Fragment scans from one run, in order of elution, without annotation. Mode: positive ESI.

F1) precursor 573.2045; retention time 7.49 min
Ion m/z, I
143.0197, 611
220.0517, 671
240.9600, 924
247.1344, 522
378.2363, 999
437.3220, 641
463.3321, 626
504.3034, 686
571.3741, 656
571.4882, 567

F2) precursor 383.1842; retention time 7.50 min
Ion m/z, I
161.1273, 999
175.1639, 666
191.1792, 937
205.1521, 104
277.7966, 104
327.0296, 583
353.1954, 958

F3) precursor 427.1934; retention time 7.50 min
Ion m/z, I
171.0813, 655
185.1134, 624
275.2003, 999
301.2140, 421
311.2791, 687
311.3040, 421

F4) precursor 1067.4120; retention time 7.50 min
Ion m/z, I
242.9160, 105
295.1379, 145
313.1820, 105
362.9268, 107
537.3988, 232
550.3494, 141
551.4063, 351
552.4177, 116
553.3641, 999
554.3630, 550

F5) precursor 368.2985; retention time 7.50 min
Ion m/z, I
173.1336, 926
257.2415, 272
277.7850, 999
296.1748, 853
337.8615, 745
357.1108, 817

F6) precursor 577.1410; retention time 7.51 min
Ion m/z, I
173.1179, 522
222.9464, 658
240.9545, 840
242.9597, 670
381.2691, 568
409.1565, 590
411.1505, 942
439.2433, 590
575.4182, 999
575.4821, 534

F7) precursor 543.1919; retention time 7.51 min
Ion m/z, I
135.0045, 196
162.9327, 453
164.9289, 396
180.9504, 265
202.9715, 204
232.9604, 200
277.0557, 196
329.1061, 249
540.3955, 999
541.3884, 294

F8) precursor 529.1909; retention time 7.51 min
Ion m/z, I
121.0650, 482
123.1123, 426
143.0133, 999
158.9644, 449
160.0352, 528
161.0234, 471
173.0865, 516
270.2668, 449
368.2926, 640
485.3463, 550

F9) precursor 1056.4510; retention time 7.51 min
Ion m/z, I
369.2055, 10
537.3937, 999
538.3970, 851
539.3954, 337
540.3972, 95
541.3937, 17

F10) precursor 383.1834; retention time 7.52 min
Ion m/z, I
111.9789, 795
116.9377, 897
160.0755, 999
164.1094, 714
212.9933, 571
313.8375, 897

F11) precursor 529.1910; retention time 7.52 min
Ion m/z, I
104.9999, 248
115.0227, 645
119.0193, 323
143.0165, 999
158.9594, 199
283.8818, 217
352.1973, 292
459.1216, 335
505.4077, 211
508.9666, 217

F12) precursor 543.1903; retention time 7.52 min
Ion m/z, I
162.9209, 425
218.9967, 753
220.9885, 581
236.9599, 485
290.2516, 418
329.1075, 567
434.2431, 395
509.1642, 388
540.3966, 999
541.3946, 835

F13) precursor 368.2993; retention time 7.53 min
Ion m/z, I
184.8832, 714
276.3339, 89
284.1635, 999
320.9502, 428
324.3285, 714
361.9605, 732

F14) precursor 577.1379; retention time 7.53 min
Ion m/z, I
168.9367, 775
188.9566, 307
240.9607, 473
242.9560, 307
409.1438, 426
411.1867, 313
463.3000, 479
464.2663, 301
574.4336, 301
575.4238, 999

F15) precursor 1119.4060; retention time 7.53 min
Ion m/z, I
369.2136, 60
514.0079, 61
537.3916, 999
538.3968, 426
539.3968, 121
543.3961, 62
603.3957, 68
604.3947, 67
604.4758, 61
610.6276, 65

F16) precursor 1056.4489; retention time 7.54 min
Ion m/z, I
537.3936, 999
538.3979, 829
539.3947, 347
540.3955, 91
541.3961, 17

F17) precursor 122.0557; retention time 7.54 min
Ion m/z, I
106.0700, 999
107.0775, 547

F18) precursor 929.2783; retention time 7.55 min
Ion m/z, I
116.0533, 193
172.1141, 190
239.1064, 99
415.1866, 999
416.1895, 294
416.3649, 92
417.1802, 154
537.3965, 406
538.3912, 298
539.4027, 135

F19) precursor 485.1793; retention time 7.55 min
Ion m/z, I
219.0990, 749
227.2004, 874
256.3008, 749
268.8421, 666
313.2702, 666
330.8089, 999
341.0591, 666
442.2554, 604
455.3766, 749
481.3690, 520

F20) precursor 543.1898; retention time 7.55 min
Ion m/z, I
164.9290, 191
180.9466, 236
190.9454, 232
202.9630, 243
222.9791, 221
224.9948, 176
276.0529, 195
331.1291, 299
539.3912, 176
540.3952, 999

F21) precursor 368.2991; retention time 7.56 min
Ion m/z, I
192.8533, 730
265.0894, 941
268.9139, 730
279.3097, 96
297.1896, 999
301.2037, 730
329.3733, 711
333.1515, 634
366.2178, 307

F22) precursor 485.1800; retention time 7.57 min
Ion m/z, I
133.0850, 999
146.0825, 227
172.1086, 386
194.0131, 886
217.1292, 795
259.0291, 681
332.0770, 659
391.0781, 659
427.1553, 863
483.3053, 591

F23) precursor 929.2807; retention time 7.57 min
Ion m/z, I
116.0521, 420
172.1161, 538
374.8761, 241
391.1962, 261
411.8530, 277
415.1839, 717
417.2832, 266
537.3927, 999
538.3934, 507
539.3860, 400

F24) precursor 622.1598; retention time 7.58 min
Ion m/z, I
170.9366, 461
240.9579, 587
242.9556, 999
411.1472, 545
412.1375, 573
537.3978, 664
538.4117, 447
579.3328, 768
619.4410, 559
620.3797, 398

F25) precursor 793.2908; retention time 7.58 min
Ion m/z, I
154.9699, 806
280.0919, 946
281.1254, 999
287.1035, 806
329.2152, 771
342.3099, 806
349.1301, 858
488.3546, 789
534.3806, 824
537.3893, 858

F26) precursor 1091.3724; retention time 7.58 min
Ion m/z, I
240.9603, 254
242.9610, 222
409.1413, 314
411.1387, 242
537.3959, 223
575.4223, 113
577.3295, 999
578.3329, 619
579.3262, 886
580.3305, 261

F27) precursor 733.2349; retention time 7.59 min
Ion m/z, I
189.0442, 426
233.0754, 532
239.1063, 417
241.7263, 426
279.0885, 802
293.1819, 500
619.4282, 549
673.4522, 475
730.5150, 590
731.5273, 999

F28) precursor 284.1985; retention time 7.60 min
Ion m/z, I
102.0796, 924
130.1214, 698
158.1550, 999
186.1764, 773
190.8684, 810
212.1929, 698
251.0009, 509
256.1096, 226
261.0606, 622
282.2210, 452

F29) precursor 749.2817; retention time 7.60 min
Ion m/z, I
135.1108, 724
249.2507, 695
263.1034, 752
265.0018, 666
267.2682, 680
285.1374, 738
411.1505, 724
538.3918, 608
709.3715, 782
747.4978, 999

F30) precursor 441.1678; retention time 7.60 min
Ion m/z, I
146.1306, 768
177.1635, 999
271.3082, 845
274.0228, 480
274.2535, 903
371.1206, 615
424.4611, 711
438.2338, 595
439.2844, 768
439.5013, 711

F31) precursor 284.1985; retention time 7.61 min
Ion m/z, I
116.1042, 758
116.1192, 500
172.1086, 706
181.1595, 551
192.8809, 999
194.1018, 809
210.8845, 517
251.0766, 964
262.1233, 792
282.2177, 620

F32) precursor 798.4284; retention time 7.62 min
Ion m/z, I
143.0170, 792
144.0130, 696
161.0274, 261
223.1150, 254
284.2941, 999
329.2176, 250
330.2179, 334
537.3885, 246
543.8631, 307
795.5405, 330

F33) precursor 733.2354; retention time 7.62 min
Ion m/z, I
189.0525, 433
217.0880, 551
233.0744, 551
255.0882, 433
279.0863, 999
281.0954, 433
297.0949, 842
505.2512, 433
538.3492, 480
673.4630, 511

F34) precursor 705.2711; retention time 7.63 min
Ion m/z, I
158.9670, 512
184.8833, 877
257.1649, 536
293.1820, 670
379.1657, 597
409.2640, 670
475.2359, 512
505.3362, 512
538.4168, 683
703.5006, 999

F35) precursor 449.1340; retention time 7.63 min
Ion m/z, I
210.0846, 736
225.9691, 762
252.9597, 815
334.2058, 999
346.2318, 815
402.9550, 131
403.2148, 631
446.3709, 762
447.2964, 894
447.3301, 736

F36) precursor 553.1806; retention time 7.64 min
Ion m/z, I
109.0619, 458
161.0642, 392
163.1116, 579
176.9333, 523
269.1458, 420
296.3531, 401
317.1430, 560
550.6235, 775
551.5883, 448
551.6302, 999

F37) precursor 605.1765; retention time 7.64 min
Ion m/z, I
197.0146, 92
197.9809, 84
336.9404, 86
452.3536, 98
537.3903, 999
538.3931, 511
539.3770, 92
539.4080, 141
587.6205, 111
603.4213, 105

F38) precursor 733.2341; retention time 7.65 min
Ion m/z, I
233.0774, 990
235.0968, 683
252.0932, 598
261.0753, 709
279.0796, 564
279.1018, 999
372.1577, 581
610.4052, 555
673.4683, 512
698.5128, 521

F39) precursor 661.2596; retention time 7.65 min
Ion m/z, I
151.1216, 824
227.0955, 771
235.1803, 999
370.8870, 684
420.3055, 841
495.2490, 824
548.3098, 929
573.3359, 719
575.3488, 771
600.4313, 754

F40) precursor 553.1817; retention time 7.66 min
Ion m/z, I
109.0935, 458
190.1653, 514
298.3535, 738
340.9311, 458
481.2339, 392
514.3248, 420
550.6001, 654
550.6406, 999
551.4120, 607
551.6270, 775

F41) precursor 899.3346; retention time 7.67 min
Ion m/z, I
150.0763, 111
231.1052, 109
246.1218, 113
338.3814, 119
383.1760, 111
484.2774, 113
537.3914, 999
538.3984, 410
539.3953, 156
897.6223, 115

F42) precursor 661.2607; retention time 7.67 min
Ion m/z, I
145.0186, 468
217.8518, 436
221.0863, 999
224.0585, 446
368.7514, 489
390.1422, 457
537.3786, 595
545.7496, 446
628.4319, 446
659.4193, 446

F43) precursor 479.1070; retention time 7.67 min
Ion m/z, I
140.1448, 615
147.1164, 807
155.0195, 883
251.0452, 653
253.1467, 692
313.1964, 634
340.7469, 787
412.9688, 711
475.3273, 999
476.2650, 519

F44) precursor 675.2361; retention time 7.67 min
Ion m/z, I
248.8866, 213
254.2118, 252
389.2464, 242
494.0186, 209
537.3932, 999
538.3023, 223
538.3923, 364
539.3884, 354
540.4944, 213
673.5201, 233

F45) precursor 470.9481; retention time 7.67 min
Ion m/z, I
108.0814, 209
116.0527, 429
131.0836, 230
171.0658, 246
172.1136, 999
173.1206, 235
236.1826, 225
251.0578, 225
338.3997, 214
339.8181, 235

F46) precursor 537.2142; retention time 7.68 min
Ion m/z, I
121.0586, 416
147.0417, 431
211.0602, 727
311.2976, 424
341.8725, 424
369.2091, 999
370.2122, 887
438.0388, 456
462.9944, 456
488.3730, 424

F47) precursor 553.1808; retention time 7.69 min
Ion m/z, I
109.0707, 544
113.0558, 500
185.0785, 500
207.1414, 411
215.0761, 477
298.3499, 422
326.3143, 411
359.3758, 488
550.6313, 710
551.3409, 999

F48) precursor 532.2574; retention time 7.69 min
Ion m/z, I
105.0021, 879
137.0684, 500
140.0860, 478
143.0183, 999
211.0583, 489
369.2067, 684
397.2429, 478
481.1863, 478
529.3685, 543
530.3851, 543

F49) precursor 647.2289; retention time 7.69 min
Ion m/z, I
121.0136, 999
130.0990, 559
143.0175, 816
149.0590, 827
153.0035, 913
193.0494, 645
284.1522, 731
535.3242, 924
537.3815, 978
645.4651, 612

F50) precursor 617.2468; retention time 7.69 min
Ion m/z, I
168.9433, 247
182.9413, 314
184.8971, 247
186.9482, 269
240.9576, 999
242.9522, 359
409.1433, 273
410.1429, 255
577.3278, 569
579.3480, 318

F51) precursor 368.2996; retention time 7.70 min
Ion m/z, I
137.8898, 919
204.1161, 999
293.1382, 879
324.3220, 639
328.0604, 819
344.2613, 180
351.2089, 619

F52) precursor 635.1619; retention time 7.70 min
Ion m/z, I
162.1296, 572
251.0961, 963
307.1493, 963
523.2524, 799
539.3989, 590
575.3603, 618
576.3685, 654
632.4302, 999
632.4783, 672
633.4321, 908

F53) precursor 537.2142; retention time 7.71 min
Ion m/z, I
129.9831, 363
144.0212, 383
195.1711, 349
279.0539, 383
369.2023, 999
372.6717, 363
379.2049, 438
415.4155, 376
438.1302, 349
497.2815, 541

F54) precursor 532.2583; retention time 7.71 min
Ion m/z, I
143.0158, 999
144.0158, 272
158.9646, 206
176.1163, 206
185.0784, 239
225.0786, 249
264.8693, 206
279.1536, 211
330.8309, 244
529.4119, 619

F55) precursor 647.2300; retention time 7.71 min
Ion m/z, I
121.0159, 648
137.0113, 488
137.0582, 572
212.0685, 587
229.0773, 458
286.1402, 480
535.3272, 450
537.3942, 999
568.4115, 526
590.3951, 869

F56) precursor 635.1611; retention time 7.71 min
Ion m/z, I
187.0757, 650
205.0859, 772
211.0978, 999
251.0917, 552
347.1400, 609
575.3577, 950
576.3517, 561
631.4363, 626
632.4390, 731
633.4409, 820

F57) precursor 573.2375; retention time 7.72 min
Ion m/z, I
177.0525, 549
196.9574, 449
240.9635, 999
247.1033, 420
415.9958, 449
436.7107, 439
463.3044, 409
515.3390, 459
541.3376, 439
571.0177, 420

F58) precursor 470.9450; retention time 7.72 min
Ion m/z, I
116.0503, 310
128.1516, 228
172.0200, 348
172.1143, 999
173.1160, 430
200.9550, 228
207.0610, 272
254.9963, 322
286.0368, 221
469.3022, 266

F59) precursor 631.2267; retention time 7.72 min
Ion m/z, I
143.0150, 581
159.0826, 581
187.0711, 872
195.8584, 696
205.0843, 999
208.0849, 632
251.0949, 961
269.1068, 885
307.1482, 860
368.3961, 645

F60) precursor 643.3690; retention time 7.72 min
Ion m/z, I
118.8374, 638
121.0145, 903
130.1624, 701
137.0091, 999
171.0158, 563
202.0728, 617
229.0695, 903
377.4589, 563
391.2973, 850
537.3971, 595

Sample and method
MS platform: maXis
Study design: A library of natural product phytochemical standards was analysed by LC-MS/MS to build spectral library entries. Each well holds a pooled mixture of compounds from one library plate row, with no biological comparison.
Material: 3-Methoxy-dictamnine-4-(2,3,4-trimethoxy)-benzoic acid
Method: Bruker maXis qTOF, C18, positive ESI, data-dependent MS/MS
Extract: methanol
Run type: standard
Title: Pretwick Phytochemical Library (NIH)
Accession: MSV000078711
